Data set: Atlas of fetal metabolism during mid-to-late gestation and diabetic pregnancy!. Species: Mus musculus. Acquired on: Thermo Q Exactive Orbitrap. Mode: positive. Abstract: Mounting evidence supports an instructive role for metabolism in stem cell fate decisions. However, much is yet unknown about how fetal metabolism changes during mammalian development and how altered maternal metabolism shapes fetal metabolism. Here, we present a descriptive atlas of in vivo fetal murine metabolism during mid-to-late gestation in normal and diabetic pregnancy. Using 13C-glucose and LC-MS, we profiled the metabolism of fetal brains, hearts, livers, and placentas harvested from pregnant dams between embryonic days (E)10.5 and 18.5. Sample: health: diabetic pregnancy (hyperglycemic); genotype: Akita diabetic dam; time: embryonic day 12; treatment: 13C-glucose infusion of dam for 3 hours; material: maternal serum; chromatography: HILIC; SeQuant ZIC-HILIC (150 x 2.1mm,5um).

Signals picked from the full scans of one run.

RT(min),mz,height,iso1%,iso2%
11.38,281.086,5.9e4,-,-
11.38,162.125,3.8e4,-,-
11.38,144.102,3.0e4,-,-
11.38,303.068,2.4e4,-,-
11.38,199.084,1.6e4,-,-
11.38,205.118,1.4e4,-,-
11.38,245.084,1.2e4,-,-
11.38,359.063,1.1e4,-,-
11.38,410.030,1.1e4,-,-
11.38,116.107,9.4e3,-,-
11.38,397.118,8.7e3,-,-
11.38,188.139,6.9e3,-,-
11.38,115.075,5.6e3,-,-
11.38,202.107,5.1e3,-,-
11.38,139.050,4.9e3,-,-
11.38,172.169,4.6e3,-,-
11.44,161.073,4.7e4,-,-
11.44,161.137,1.3e4,-,-
11.44,142.938,9.3e3,-,-
11.44,169.133,9.0e3,-,-
11.44,353.025,7.0e3,-,-
11.44,157.170,6.0e3,-,-
11.44,164.136,5.7e3,-,-
11.44,262.143,4.9e3,-,-
11.44,331.001,4.7e3,-,-
11.44,122.096,4.5e3,-,-
11.44,220.177,4.0e3,-,-
11.44,146.027,3.9e3,-,-
11.44,257.266,3.7e3,-,-
11.44,288.252,3.6e3,-,-
11.50,274.273,6.7e3,-,-
11.50,183.974,6.6e3,-,-
11.50,163.075,4.6e3,-,-
11.56,250.037,7.3e4,16,-
11.56,171.172,6.6e3,-,-
11.56,236.898,6.4e3,-,-
11.56,340.883,5.7e3,-,-
11.56,78.956,5.4e3,-,-
11.56,113.071,4.7e3,-,-
11.56,164.920,4.2e3,-,-
11.56,181.122,4.1e3,-,-
11.56,188.091,4.0e3,-,-
11.62,142.948,1.6e5,-,-
11.62,158.922,2.1e4,-,-
11.62,272.019,2.0e4,-,-
11.62,212.015,1.8e4,-,-
11.62,240.924,1.7e4,-,-
11.62,180.903,1.4e4,-,-
11.62,354.035,1.3e4,-,-
11.62,300.891,1.1e4,-,-
11.62,203.150,1.0e4,-,-
11.62,319.160,7.5e3,-,-
11.62,212.115,6.3e3,-,-
11.62,184.920,5.8e3,-,-
11.62,186.112,5.8e3,-,-
11.62,432.886,5.3e3,-,-
11.62,123.117,4.9e3,-,-
11.62,171.120,4.8e3,-,-
11.62,492.987,4.7e3,-,-
11.62,298.902,4.7e3,-,-
11.62,218.936,4.4e3,-,-
11.68,164.930,5.6e4,-,-
11.68,193.094,4.1e4,-,-
11.68,220.925,4.0e4,-,-
11.68,144.927,2.9e4,-,-
11.68,198.943,2.2e4,-,-
11.68,256.058,2.0e4,-,-
11.68,261.120,1.9e4,-,-
11.68,262.906,1.5e4,-,-
11.68,236.072,1.2e4,-,-
11.68,209.068,1.1e4,-,-
11.68,242.906,9.6e3,-,-
11.68,186.911,9.2e3,-,-
11.68,198.000,8.4e3,-,-
11.68,160.108,7.9e3,-,-
11.68,280.934,7.0e3,-,-
11.68,246.921,7.0e3,-,-
11.68,166.975,6.9e3,-,-
11.68,351.936,6.6e3,-,-
11.68,346.981,6.4e3,-,-
11.68,404.864,5.5e3,-,-
11.68,140.959,5.1e3,-,-
11.68,104.043,4.3e3,-,-
11.68,241.085,4.0e3,-,-
11.74,128.953,5.5e4,-,-
11.74,168.946,2.1e4,-,-
11.74,297.960,1.4e4,-,-
11.74,400.886,1.3e4,-,-
11.74,375.937,1.2e4,-,-
11.74,380.893,1.1e4,-,-
11.74,318.938,9.5e3,-,-
11.74,302.916,9.2e3,-,-
11.74,202.068,8.5e3,-,-
11.74,402.874,7.7e3,-,-
11.74,273.959,7.3e3,-,-
11.74,324.898,7.2e3,-,-
11.74,276.920,6.8e3,-,-
11.74,203.052,6.8e3,-,-
11.74,307.076,6.8e3,-,-
11.74,171.088,6.6e3,-,-
11.74,212.137,6.5e3,-,-
11.74,250.993,6.0e3,-,-
11.74,320.926,5.8e3,-,-
11.74,300.927,4.7e3,-,-
11.74,215.076,4.7e3,-,-
11.74,216.122,4.5e3,-,-
11.74,251.977,4.5e3,-,-
11.74,221.074,4.0e3,-,-
11.79,391.959,1.4e4,-,-
11.79,154.049,1.3e4,-,-
11.79,396.915,1.3e4,-,-
11.79,313.982,1.2e4,-,-
11.79,322.909,1.2e4,-,-
11.79,212.032,7.9e3,-,-
11.79,274.993,7.6e3,-,-
11.79,284.196,6.9e3,-,-
11.79,177.148,5.5e3,-,-
11.79,106.972,4.5e3,-,-
11.85,325.159,2.3e4,-,-
11.85,197.016,1.3e4,-,-
11.85,212.109,5.8e3,-,-
11.91,84.081,5.4e4,-,-
11.91,180.159,1.7e4,-,-
11.97,289.052,5.7e4,-,-
11.97,345.047,2.6e4,-,-
11.97,260.171,1.8e4,-,-
12.02,147.129,2.2e5,-,-
12.02,147.101,1.2e5,-,-
12.02,246.180,1.1e5,-,-
12.02,361.120,6.7e4,32,-
12.02,130.125,3.5e4,-,-
12.02,555.133,2.5e4,-,-
12.02,204.134,2.5e4,-,-
12.02,74.097,2.2e4,-,-
12.02,383.102,2.1e4,-,-
12.02,511.152,2.0e4,-,-
12.02,130.090,1.7e4,-,-
12.02,190.049,1.6e4,-,-
12.02,225.089,1.5e4,-,-
12.02,351.044,1.3e4,-,-
12.08,147.136,3.0e5,-,-
12.08,147.099,2.1e5,-,-
12.08,147.122,1.1e5,-,-
12.08,267.070,9.5e4,-,-
12.08,130.069,7.0e4,-,-
12.08,130.046,5.4e4,-,-
12.08,413.175,5.0e4,-,-
12.08,148.162,3.4e4,-,-
12.08,293.161,3.1e4,-,-
12.08,169.070,2.7e4,-,-
12.08,212.104,2.5e4,-,-
12.08,391.184,2.3e4,-,-
12.08,595.125,1.6e4,-,-
12.13,84.081,3.9e5,-,-
12.13,129.102,3.3e5,9,-
12.13,185.068,2.9e5,6,7
12.13,337.181,2.8e5,15,-
12.13,359.163,1.1e5,15,-
12.13,475.167,8.6e4,-,-
12.13,609.385,7.7e4,-,-
12.13,207.050,6.6e4,-,-
12.13,435.157,6.0e4,-,-
12.13,483.286,5.2e4,-,-
12.13,112.076,5.1e4,-,-
12.13,631.367,4.4e4,-,-
12.13,463.280,4.3e4,-,-
12.13,505.268,3.7e4,-,-
12.13,317.217,3.6e4,-,-
12.13,101.107,3.4e4,-,-
12.13,131.083,2.6e4,-,-
12.13,561.256,2.5e4,-,-
12.13,331.173,2.4e4,-,-
12.13,527.249,2.3e4,-,-
12.13,457.139,2.3e4,-,-
12.13,402.163,2.3e4,-,-
12.13,335.185,2.1e4,-,-
12.13,353.155,1.7e4,-,-
12.13,251.085,1.7e4,-,-
12.13,385.242,1.7e4,-,-
12.13,170.091,1.6e4,-,-
12.13,168.068,1.4e4,-,-
12.13,106.086,1.2e4,-,-
12.19,174.123,7.1e4,-,-
12.19,212.128,4.0e4,-,-
12.19,447.031,3.4e4,-,-
12.19,380.181,3.3e4,-,-
12.19,212.084,3.3e4,-,-
12.19,130.071,3.0e4,-,-
12.19,397.190,2.8e4,-,-
12.19,515.160,2.5e4,-,-
12.19,493.178,2.4e4,-,-
12.19,347.073,2.3e4,-,-
12.19,583.238,2.3e4,-,-
12.19,474.170,1.8e4,-,-
12.19,501.163,1.7e4,-,-
12.19,280.161,1.3e4,-,-
12.19,174.127,1.2e4,-,-
12.19,416.026,1.2e4,-,-
12.19,449.021,1.2e4,-,-
12.19,142.122,1.1e4,-,-
12.25,369.055,5.3e4,-,-
12.25,173.109,4.5e4,-,-
12.25,413.163,4.4e4,-,-
12.25,340.188,3.9e4,-,-
12.25,212.058,3.0e4,-,-
12.25,327.007,2.3e4,-,-
12.25,375.136,2.1e4,-,-
12.25,273.067,1.9e4,-,-
12.25,143.081,1.7e4,-,-
12.25,128.070,1.6e4,-,-
12.25,305.026,1.4e4,-,-
12.25,615.118,1.3e4,-,-
12.30,207.091,3.2e4,-,-
12.30,525.009,1.2e4,-,-
12.35,363.045,3.1e4,-,-
12.35,469.013,2.0e4,-,-
12.35,311.034,1.7e4,-,-
12.41,231.068,3.9e4,-,-
12.47,170.117,1.4e4,-,-
12.47,168.123,1.4e4,-,-
12.47,279.100,1.3e4,-,-
12.47,215.163,1.1e4,-,-
12.52,365.187,3.2e4,-,-
12.52,179.063,2.9e4,-,-
12.52,176.091,2.1e4,-,-
12.52,231.116,1.6e4,-,-
12.52,213.159,1.6e4,-,-
12.52,169.133,1.4e4,-,-
12.58,175.056,4.0e5,8,-
12.58,175.125,2.5e5,-,-
12.58,175.084,1.0e5,-,-
12.58,295.076,7.9e4,-,-
12.58,175.106,6.6e4,-,-
12.58,317.058,3.9e4,-,-
12.58,343.205,3.6e4,-,-
12.58,253.095,2.3e4,-,-
12.58,180.159,2.3e4,-,-
12.58,475.037,2.0e4,-,-
12.58,158.081,1.9e4,-,-
12.58,277.198,1.4e4,-,-
12.58,166.086,1.3e4,-,-
12.58,157.122,1.2e4,-,-
12.58,115.075,9.6e3,-,-
12.58,186.112,9.4e3,-,-
12.64,158.092,2.9e5,7,-
12.64,219.108,2.7e5,8,-
12.64,523.340,1.3e5,-,-
12.64,545.322,1.1e5,-,-
12.64,393.193,9.8e4,-,-
12.64,213.074,9.7e4,-,-
12.64,70.065,7.6e4,-,-
12.64,130.097,5.3e4,-,-
12.64,201.115,5.0e4,-,-
12.64,235.097,4.1e4,-,-
12.64,469.189,3.8e4,-,-
12.64,178.128,3.8e4,-,-
12.64,408.187,3.2e4,-,-
12.64,157.108,2.5e4,-,-
12.64,223.096,2.3e4,-,-
12.64,447.206,2.2e4,-,-
12.64,368.195,2.1e4,-,-
12.64,73.063,2.0e4,-,-
12.64,375.079,2.0e4,-,-
12.64,151.096,1.9e4,-,-
12.64,180.074,1.8e4,-,-
12.64,87.079,1.6e4,-,-
12.64,822.956,1.5e4,-,-
12.64,257.152,1.5e4,-,-
12.64,491.169,1.4e4,-,-
12.64,174.112,1.3e4,-,-
12.64,156.102,1.1e4,-,-
12.64,290.268,9.9e3,-,-
12.64,256.174,9.7e3,-,-
12.64,160.133,9.2e3,-,-
12.69,175.126,3.6e5,-,-
12.69,219.082,2.5e5,8,-
12.69,175.059,2.0e5,-,-
12.69,175.108,1.4e5,-,-
12.69,175.134,1.2e5,-,-
12.69,175.103,1.1e5,-,-
12.69,175.131,7.1e4,-,-
12.69,235.056,4.7e4,-,-
12.69,179.090,4.1e4,-,-
12.69,212.177,3.1e4,-,-
12.69,217.106,2.9e4,-,-
12.69,391.051,2.5e4,-,-
12.69,313.074,2.0e4,-,-
12.69,389.126,1.9e4,-,-
12.69,217.179,1.7e4,-,-
12.69,130.050,1.6e4,-,-
12.69,415.174,1.5e4,-,-
12.69,200.118,1.4e4,-,-
12.69,173.092,1.3e4,-,-
12.69,192.167,1.0e4,-,-
12.74,175.178,3.3e5,13,-
12.74,175.091,3.2e5,12,-
12.74,175.097,9.1e4,-,-
12.74,175.100,6.1e4,-,-
12.74,259.074,2.6e4,-,-
12.74,176.094,1.7e4,-,-
12.74,195.087,1.7e4,-,-
12.74,252.143,1.5e4,-,-
12.74,177.112,1.3e4,-,-
12.74,241.064,1.3e4,-,-
12.74,373.053,1.2e4,-,-
12.74,212.052,1.1e4,-,-
12.80,188.128,2.3e4,-,-
12.80,118.068,1.5e4,-,-
12.85,193.133,1.3e4,-,-
12.85,231.069,1.2e4,-,-
12.85,246.133,1.1e4,-,-
12.85,421.320,8.8e3,-,-
12.91,212.124,1.6e4,-,-
12.91,320.926,7.7e3,-,-
12.97,391.959,2.7e4,-,-
12.97,189.115,1.6e4,-,-
12.97,189.151,1.5e4,-,-
12.97,336.914,1.5e4,-,-
12.97,262.943,8.9e3,-,-
12.97,226.097,5.2e3,-,-
13.02,211.116,1.5e5,10,-
13.02,189.164,8.0e4,-,-
13.02,189.202,8.0e4,-,-
13.02,189.064,7.5e4,-,-
13.02,189.125,7.0e4,-,-
13.02,189.127,6.9e4,-,-
13.02,144.113,5.7e4,-,-
13.02,400.221,4.4e4,-,-
13.02,212.175,3.1e4,-,-
13.02,189.123,2.8e4,-,-
13.02,189.098,2.6e4,-,-
13.02,233.124,2.2e4,-,-
13.02,171.137,1.5e4,-,-
13.02,198.943,1.5e4,-,-
13.02,189.121,1.4e4,-,-
13.02,380.893,1.2e4,-,-
13.02,212.081,1.2e4,-,-
13.02,246.921,9.3e3,-,-
13.02,173.136,9.2e3,-,-
13.02,153.091,7.5e3,-,-
13.02,184.966,6.7e3,-,-
13.02,118.072,5.5e3,-,-
13.08,190.131,1.3e5,-,-
13.08,233.098,3.9e4,-,-
13.08,172.108,1.8e4,-,-
13.08,309.092,1.7e4,-,-
13.08,203.183,1.1e4,-,-
13.08,227.090,9.6e3,-,-
13.08,280.934,9.5e3,-,-
13.08,434.037,8.8e3,-,-
13.08,357.972,7.9e3,-,-
13.08,142.122,6.9e3,-,-
13.08,317.941,6.7e3,-,-
13.08,162.112,6.4e3,-,-
13.08,89.071,6.2e3,-,-
13.08,191.127,5.6e3,-,-
13.14,189.106,8.1e4,-,-
13.14,189.160,5.4e4,-,-
13.14,212.061,3.5e4,-,-
13.14,189.205,2.9e4,-,-
13.14,236.997,2.3e4,-,-
13.14,302.916,1.2e4,-,-
13.14,189.112,1.0e4,-,-
13.14,191.110,8.3e3,-,-
13.14,392.959,7.1e3,-,-
13.14,278.210,6.5e3,-,-
13.14,200.128,6.4e3,-,-
13.14,112.076,6.0e3,-,-
13.19,144.982,3.8e4,-,-
13.19,396.915,2.7e4,-,-
13.19,400.886,2.6e4,-,-
13.19,322.909,2.6e4,-,-
13.19,244.932,1.6e4,-,-
13.19,390.963,7.8e3,-,-
13.19,171.088,7.7e3,-,-
13.19,235.117,7.5e3,-,-
13.19,416.026,6.3e3,-,-
13.19,117.066,6.2e3,-,-
13.25,402.874,1.0e4,-,-
13.25,324.898,9.3e3,-,-
13.25,300.928,9.0e3,-,-
13.31,313.982,2.7e4,-,-
13.31,157.097,8.1e3,-,-
13.31,338.883,5.6e3,-,-
13.37,295.972,1.2e4,-,-
13.37,330.072,5.4e3,-,-
13.37,238.001,5.0e3,-,-
13.42,216.019,2.2e4,-,-
13.42,257.149,1.4e4,-,-
13.42,212.136,1.2e4,-,-
13.42,193.988,7.0e3,-,-
13.42,309.165,5.8e3,-,-
13.42,226.107,5.4e3,-,-
13.42,211.064,4.6e3,-,-
13.48,312.986,6.8e3,-,-
13.48,194.098,4.3e3,-,-
13.54,318.938,2.1e4,-,-
13.54,321.913,7.2e3,-,-
13.60,215.016,1.2e5,-,-
13.60,391.017,2.9e4,-,-
